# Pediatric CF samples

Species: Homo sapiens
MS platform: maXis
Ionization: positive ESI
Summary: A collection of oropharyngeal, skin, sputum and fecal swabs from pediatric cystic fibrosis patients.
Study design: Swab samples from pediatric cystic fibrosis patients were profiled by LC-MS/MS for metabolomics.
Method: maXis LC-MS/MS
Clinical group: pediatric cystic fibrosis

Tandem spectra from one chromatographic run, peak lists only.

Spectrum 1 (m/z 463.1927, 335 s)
85.063 3, 95.085 5, 105.032 4
130.998 4, 133.104 4, 163.074 4
166.947 4, 179.010 3, 185.048 3
187.080 3, 199.044 3, 230.244 3
233.078 11, 233.118 5, 256.119 3
262.961 6, 263.864 3, 268.145 4
273.110 4, 277.171 4, 278.016 3
283.133 3, 291.149 3, 296.866 3
300.847 3, 316.074 3, 319.192 5
343.163 3, 347.112 36, 348.104 4
377.971 3, 387.203 3, 394.997 3
395.247 3, 461.260 4, 463.194 100

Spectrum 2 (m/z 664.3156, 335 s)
115.054 3, 118.071 3, 121.067 2
130.072 3, 147.083 2, 149.061 3
159.078 3, 169.102 8, 173.095 3
181.101 4, 186.131 3, 187.109 3
209.133 4, 227.143 13, 233.072 3
245.150 2, 287.162 2, 290.071 2
321.201 3, 322.203 3, 337.104 53
337.371 2, 338.107 7, 347.181 6
348.188 3, 349.197 3, 351.188 3
353.099 100, 353.155 3, 354.102 15
359.011 2, 365.132 3, 490.228 3
582.481 2, 586.987 3, 609.259 2

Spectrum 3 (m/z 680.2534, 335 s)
105.035 1, 111.043 1, 119.086 2
124.998 1, 143.091 2, 149.060 2
169.103 1, 173.095 1, 175.030 1
185.105 1, 243.103 1, 247.204 1
261.102 1, 313.184 2, 337.027 1
337.104 49, 338.106 9, 339.116 2
353.100 11, 365.133 100, 365.200 1
366.138 19, 367.121 6, 368.113 1
368.145 1, 369.085 3, 383.208 1
421.169 1, 479.870 1, 504.121 1
512.587 1, 638.019 1

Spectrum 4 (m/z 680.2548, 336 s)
99.047 1, 105.072 1, 107.058 1
123.080 1, 125.101 2, 141.091 1
149.061 5, 163.078 1, 165.056 2
191.153 1, 193.082 2, 198.117 1
277.137 1, 279.233 1, 298.679 2
317.168 1, 335.215 5, 336.225 1
337.104 44, 337.231 1, 338.106 8
338.338 1, 347.190 1, 349.125 1
349.204 2, 353.098 45, 353.184 2
354.100 9, 363.186 1, 365.134 100
366.138 18, 366.241 1, 367.120 5
369.117 1, 536.502 1, 677.899 1

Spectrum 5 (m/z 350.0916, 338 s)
93.031 3, 105.034 30, 105.055 3
121.029 44, 128.983 4, 139.025 2
141.115 2, 149.060 97, 150.062 11
162.068 2, 163.069 3, 165.003 2
165.054 100, 166.057 7, 207.049 3
214.992 3, 215.021 8, 218.086 3
225.958 3, 231.015 2, 243.024 2
249.033 4, 251.155 3, 255.119 2
267.053 2, 277.126 2, 289.157 2
289.182 3, 291.108 2, 295.197 2
302.051 2, 304.061 2, 323.026 2
330.934 2, 334.208 2, 337.053 2

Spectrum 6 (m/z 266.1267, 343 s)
89.024 38, 105.032 12, 114.006 9
117.023 9, 128.986 15, 140.004 14
143.884 11, 144.979 9, 146.994 16
149.009 10, 154.965 9, 155.071 21
161.009 8, 162.990 25, 165.008 25
167.055 18, 172.979 21, 183.029 17
189.042 11, 190.986 32, 194.983 11
201.044 20, 205.039 22, 207.053 15
208.997 46, 219.054 69, 221.072 17
225.064 16, 227.005 9, 229.038 13
237.063 100, 238.061 9, 239.069 10
247.050 9, 249.146 18, 255.083 9

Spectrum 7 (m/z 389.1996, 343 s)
131.002 8, 140.007 10, 165.125 8
172.975 10, 177.135 8, 182.033 24
189.041 9, 201.044 12, 207.056 13
208.991 9, 209.937 9, 217.027 19
219.052 66, 225.065 28, 226.070 10
229.034 8, 235.923 8, 237.063 100
239.066 18, 253.979 10, 261.096 14
265.064 16, 269.135 35, 273.078 9
288.990 8, 293.132 9, 303.113 41
305.023 9, 306.997 42, 321.122 59
329.144 25, 331.117 10, 349.116 20
363.055 24, 387.209 10, 387.267 8

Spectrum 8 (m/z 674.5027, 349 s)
115.077 7, 117.091 37, 163.075 59
164.072 10, 175.133 15, 177.090 9
177.106 7, 179.113 6, 189.124 6
197.198 8, 204.143 6, 207.207 8
209.133 12, 225.126 7, 233.083 7
233.174 8, 246.101 8, 261.096 8
277.164 7, 309.174 9, 325.147 8
333.167 9, 335.178 13, 337.101 36
337.173 7, 348.190 7, 353.193 7
357.157 8, 359.144 9, 360.151 8
365.135 100, 383.177 11, 441.193 7
451.142 7, 469.113 7, 639.457 8

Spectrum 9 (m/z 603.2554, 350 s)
122.067 3, 123.077 3, 149.045 3
159.082 3, 160.986 3, 171.078 3
173.096 3, 177.124 3, 192.040 4
193.023 3, 193.100 4, 215.014 3
254.154 4, 261.108 28, 262.112 4
267.044 3, 275.158 5, 289.111 10
289.176 5, 290.109 3, 291.187 6
304.109 3, 331.217 4, 337.103 46
338.102 6, 348.195 4, 365.132 100
366.137 12, 367.140 5, 380.142 3
389.077 3, 411.135 3, 411.265 4
476.805 3, 490.969 4, 601.363 3

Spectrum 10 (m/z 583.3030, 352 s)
163.072 4, 171.104 4, 175.108 5
185.137 7, 189.106 4, 211.146 6
219.129 4, 233.084 5, 257.132 4
259.162 4, 267.121 4, 267.157 11
270.199 4, 283.152 4, 284.043 5
307.178 4, 321.199 5, 331.943 4
335.082 12, 336.087 6, 337.102 100
338.101 19, 353.217 4, 372.188 5
395.197 5, 461.113 4, 462.991 4
463.201 4, 501.242 4, 504.732 4
507.906 4, 523.233 5, 553.319 4
565.320 5, 581.326 4, 583.303 24

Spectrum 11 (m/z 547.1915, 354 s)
97.127 2, 139.111 2, 153.088 2
154.130 2, 171.106 2, 179.065 2
179.098 2, 189.048 2, 195.096 2
199.146 3, 207.110 2, 209.119 3
211.145 2, 215.087 2, 221.080 2
227.143 2, 233.076 23, 261.109 4
270.230 2, 282.134 3, 293.210 2
305.111 2, 307.081 2, 309.123 2
330.026 2, 335.092 8, 336.093 2
337.102 100, 338.106 19, 339.101 3
357.173 2, 373.217 2, 426.189 2
441.205 2, 518.902 2, 545.330 4

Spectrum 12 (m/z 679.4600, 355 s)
89.062 1, 163.072 1, 243.098 2
285.123 1, 319.189 1, 335.085 2
335.214 1, 337.104 54, 338.104 13
338.178 1, 339.105 2, 362.161 1
365.135 100, 366.139 20, 366.219 1
367.111 2, 367.137 1, 423.187 1
557.784 1, 654.383 1, 676.484 1
677.432 1, 679.456 15

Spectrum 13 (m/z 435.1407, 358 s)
97.032 9, 106.037 7, 107.085 8
109.100 7, 126.075 8, 132.089 7
146.039 6, 149.054 12, 155.104 9
161.052 8, 179.071 7, 182.067 12
191.104 7, 199.047 8, 222.125 7
224.985 8, 231.012 8, 233.075 7
233.155 7, 242.025 8, 249.065 7
250.921 10, 251.098 9, 252.202 7
259.024 7, 271.043 8, 303.152 8
308.245 7, 313.093 9, 317.127 8
341.038 7, 355.216 7, 397.028 8
433.235 12, 433.275 7, 435.139 100

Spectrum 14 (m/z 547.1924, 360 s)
95.086 2, 97.065 2, 125.061 2
149.092 2, 164.915 3, 192.069 2
193.123 2, 219.129 2, 226.216 2
233.077 15, 234.077 2, 249.180 5
261.109 6, 291.191 2, 307.091 5
307.225 4, 308.101 6, 335.221 2
337.103 100, 337.222 2, 338.109 14
339.103 3, 349.195 2, 354.210 2
355.195 2, 363.208 2, 374.979 3
380.955 2, 401.203 2, 425.104 2
461.295 2, 466.088 2, 467.241 2
507.308 2, 531.368 2, 545.344 3

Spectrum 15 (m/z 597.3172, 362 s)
101.079 8, 125.097 11, 149.060 11
150.061 6, 200.070 6, 211.095 9
218.055 6, 224.062 7, 227.127 16
230.110 8, 247.101 8, 251.120 6
251.176 6, 251.992 7, 269.123 6
281.158 6, 283.157 6, 285.115 18
290.925 6, 292.197 7, 337.099 10
338.092 8, 342.019 7, 360.169 6
365.135 7, 379.108 7, 387.219 6
389.186 7, 399.188 7, 409.218 33
410.219 9, 437.209 14, 555.041 6
564.840 7, 595.354 12, 597.325 100

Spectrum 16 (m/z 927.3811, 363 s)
115.054 2, 137.061 2, 191.068 2
204.143 3, 207.139 2, 211.132 2
219.112 3, 235.138 2, 261.107 2
313.164 2, 323.191 2, 365.198 2
369.090 2, 369.196 3, 371.870 4
414.034 3, 425.231 3, 463.243 2
486.265 2, 490.286 2, 500.728 3
580.823 2, 606.303 2, 618.607 2
620.156 2, 645.373 2, 775.983 2
807.332 5, 867.368 14, 868.366 8
869.360 4, 903.426 2, 923.007 11
923.122 2, 923.992 3, 927.385 100

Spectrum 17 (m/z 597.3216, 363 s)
143.007 8, 143.130 10, 147.118 8
149.056 14, 153.088 8, 155.092 7
175.038 12, 183.101 12, 185.117 8
187.109 9, 204.147 8, 205.115 7
211.094 19, 217.047 11, 218.058 9
227.124 20, 231.135 8, 235.147 10
276.168 7, 285.115 10, 337.103 20
342.084 7, 351.209 8, 367.193 10
371.203 9, 387.231 10, 405.481 10
407.224 8, 409.213 36, 422.189 7
437.240 7, 479.296 9, 495.261 11
505.284 11, 595.343 19, 597.318 100

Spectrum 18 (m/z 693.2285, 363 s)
95.083 2, 105.034 2, 143.105 2
149.056 3, 177.103 2, 185.114 2
187.116 2, 217.046 4, 227.127 3
234.893 2, 235.095 2, 249.130 1
311.199 2, 313.179 2, 335.184 2
335.209 2, 337.103 100, 337.152 2
337.215 2, 338.106 18, 339.111 5
341.189 2, 345.168 2, 349.138 2
351.211 2, 365.092 3, 365.134 8
367.152 2, 369.041 2, 377.225 1
379.113 17, 381.129 2, 453.184 2
513.224 2, 527.368 1, 691.416 2

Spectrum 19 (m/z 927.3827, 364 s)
77.043 2, 107.086 3, 125.063 2
177.121 2, 204.093 2, 219.136 1
223.137 2, 248.153 1, 306.197 2
337.098 3, 365.211 2, 365.289 2
421.268 2, 425.227 3, 426.234 4
426.956 2, 456.303 2, 485.248 2
486.249 3, 487.258 2, 488.277 1
546.277 2, 568.809 2, 606.294 2
614.615 1, 708.687 2, 763.448 1
807.351 4, 867.365 12, 867.707 2
868.383 7, 869.364 2, 923.017 13
924.012 6, 925.031 2, 927.381 100

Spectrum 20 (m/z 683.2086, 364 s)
105.029 1, 149.059 2, 173.129 2
181.087 1, 217.045 21, 218.043 1
325.195 1, 335.207 2, 337.103 100
337.236 3, 338.106 23, 338.206 1
339.105 6, 339.182 1, 365.097 10
365.136 26, 366.104 16, 366.137 27
367.100 5, 367.140 5, 369.096 9
370.095 2, 373.179 2, 381.158 1
385.228 2, 399.073 1, 437.198 3
438.198 2, 445.236 2, 463.218 1
516.942 1, 570.224 1, 574.196 2
589.092 1, 598.732 1, 680.477 1

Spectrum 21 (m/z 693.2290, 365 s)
81.022 4, 105.069 4, 147.118 4
149.059 3, 150.054 4, 159.114 4
163.076 6, 164.102 3, 169.084 3
183.104 3, 193.085 3, 240.149 3
244.157 3, 283.144 4, 295.109 3
321.112 4, 337.102 100, 338.107 20
339.113 4, 349.153 3, 351.178 4
365.098 10, 365.135 10, 369.204 3
371.219 3, 379.120 12, 380.119 6
381.100 5, 381.142 6, 391.041 3
394.977 4, 467.882 3, 622.416 4
676.510 3, 678.241 3, 691.434 3

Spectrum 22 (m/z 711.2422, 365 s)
95.052 6, 107.052 5, 121.066 5
137.064 5, 143.081 6, 149.060 22
175.149 5, 217.045 23, 233.081 5
261.113 5, 269.126 4, 337.100 7
337.871 4, 365.098 69, 365.135 100
366.106 16, 366.137 23, 367.104 6
367.137 7, 368.151 6, 369.091 31
370.101 5, 375.242 4, 389.195 7
394.125 5, 395.164 8, 401.180 5
437.188 7, 470.058 5, 476.982 4
495.252 4, 524.120 5, 593.261 5
611.258 5, 639.352 6, 709.396 6

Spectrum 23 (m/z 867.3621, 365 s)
129.071 7, 139.072 7, 159.079 6
165.093 7, 172.121 8, 207.104 7
221.163 6, 247.141 6, 282.101 8
290.090 8, 301.700 7, 305.175 7
327.214 7, 354.954 7, 356.719 7
365.203 9, 426.230 6, 437.195 11
453.172 11, 453.196 12, 459.749 6
469.238 6, 477.262 6, 486.280 8
510.004 7, 579.738 7, 597.007 6
635.278 7, 653.232 6, 658.932 7
679.337 6, 685.414 8, 749.311 7
779.325 7, 807.350 11, 867.363 100

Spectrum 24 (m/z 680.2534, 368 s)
217.050 1, 243.098 1, 319.222 1
335.221 1, 337.103 60, 338.107 9
339.111 3, 341.190 3, 365.134 100
365.200 1, 366.085 1, 366.139 25
366.182 1, 367.137 4, 369.126 1
437.208 1, 521.051 1, 562.839 1
613.223 1, 677.437 2, 678.450 2

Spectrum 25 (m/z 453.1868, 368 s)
100.062 7, 119.069 8, 136.085 7
149.059 5, 151.077 7, 153.096 6
155.142 6, 160.988 5, 161.030 6
183.116 6, 191.143 5, 197.210 5
207.103 7, 217.073 6, 225.078 6
231.077 6, 231.144 6, 236.098 6
268.108 5, 271.124 5, 278.007 9
278.080 5, 289.954 6, 298.911 6
301.096 6, 305.067 6, 350.858 6
353.221 7, 355.216 7, 371.210 6
393.163 6, 402.212 7, 425.100 5
427.025 5, 433.166 7, 453.183 100

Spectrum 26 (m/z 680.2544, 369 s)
105.036 1, 122.064 1, 199.161 1
217.049 2, 233.109 1, 239.157 1
307.101 1, 335.217 2, 337.103 49
338.112 7, 339.115 1, 341.194 6
361.183 1, 365.133 100, 365.185 1
366.096 2, 366.137 16, 367.139 5

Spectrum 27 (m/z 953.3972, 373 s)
107.070 8, 185.115 9, 195.096 8
236.169 7, 263.166 7, 267.825 8
305.194 8, 307.154 7, 331.208 9
338.112 16, 357.238 8, 365.142 8
381.137 17, 392.218 8, 393.228 11
429.167 7, 477.243 8, 506.315 9
507.232 9, 512.271 9, 517.235 7
531.188 7, 561.949 8, 574.651 7
582.672 7, 620.346 12, 633.798 7
643.684 7, 683.734 7, 685.153 7
686.306 7, 763.614 7, 861.042 7
932.500 7, 951.391 16, 953.397 100

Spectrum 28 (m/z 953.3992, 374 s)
95.049 6, 142.937 6, 155.089 7
178.126 7, 206.146 6, 221.130 7
229.124 6, 231.133 7, 254.081 7
264.118 6, 311.128 10, 329.134 10
329.171 8, 334.224 7, 335.225 6
381.136 19, 382.133 9, 391.232 8
441.188 9, 451.464 7, 489.262 8
492.301 9, 511.247 10, 539.220 8
571.177 7, 584.278 9, 631.367 7
665.283 7, 762.289 7, 769.217 6
820.286 7, 871.407 8, 893.360 16
894.386 13, 951.378 6, 953.406 100

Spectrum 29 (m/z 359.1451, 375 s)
77.041 4, 81.034 3, 105.034 100
105.070 3, 106.037 17, 111.042 4
113.059 2, 115.052 2, 121.029 71
122.029 4, 133.065 3, 136.921 19
137.098 2, 143.058 3, 143.086 2
151.038 3, 154.931 6, 163.076 50
164.076 4, 172.940 8, 179.070 26
180.930 3, 190.954 26, 207.044 3
208.967 18, 210.969 2, 221.952 2
261.174 4, 277.162 3, 305.107 4
323.119 3, 331.211 2, 341.129 3
342.259 2, 356.972 3, 357.227 2

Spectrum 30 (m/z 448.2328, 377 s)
90.985 3, 105.033 37, 106.036 3
117.071 16, 121.100 3, 143.033 2
145.064 100, 146.069 13, 147.069 2
149.059 74, 150.060 9, 153.058 3
163.075 83, 164.079 7, 165.075 3
167.060 3, 179.049 3, 179.980 3
193.092 6, 197.009 2, 211.110 2
215.018 3, 236.062 2, 240.105 3
243.081 3, 251.159 3, 265.144 2
267.069 3, 304.957 2, 311.124 5
339.233 3, 343.161 2, 349.236 2
360.012 2, 365.132 3, 427.095 2
